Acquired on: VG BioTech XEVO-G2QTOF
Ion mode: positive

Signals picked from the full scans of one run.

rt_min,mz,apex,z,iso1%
10.48,255.221,2.7e2,-,-
10.48,101.073,1.4e2,-,-
10.49,255.213,4.0e2,-,-
10.49,163.040,2.6e2,-,-
10.49,109.521,1.6e2,-,-
10.49,160.985,1.4e2,-,-
10.49,85.077,2.2e2,-,-
10.49,279.227,1.2e2,-,-
10.50,265.253,1.3e2,-,-
10.50,129.514,1.2e2,-,-
10.50,131.533,3.6e2,-,-
10.50,114.016,1.3e2,-,-
10.50,178.989,1.2e2,-,-
10.50,147.932,2.6e2,-,-
10.50,156.989,2.4e2,-,-
10.50,140.992,2.2e2,-,-
10.51,182.962,3.4e2,-,-
10.51,85.074,2.8e2,-,-
10.51,224.982,1.4e2,-,-
10.52,188.955,2.2e2,-,-
10.52,221.973,1.9e2,-,-
10.52,149.025,1.3e2,-,-
10.52,148.057,1.3e2,-,-
10.52,163.034,1.6e2,-,-
10.52,131.531,2.2e2,-,-
10.52,267.272,1.9e2,-,-
10.52,439.189,1.5e2,-,-
10.52,185.989,1.3e2,-,-
10.53,148.061,1.7e2,-,-
10.53,109.520,1.4e2,-,-
10.53,143.955,1.4e2,-,-
10.53,267.265,1.9e2,-,-
10.53,132.531,1.5e2,-,-
10.54,255.231,1.7e2,-,-
10.54,141.987,2.3e2,-,-
10.55,142.991,1.5e2,-,-
10.56,163.041,4.3e2,-,-
10.56,284.269,1.7e2,-,-
10.57,449.114,1.6e2,-,-
10.57,279.095,1.4e2,-,-
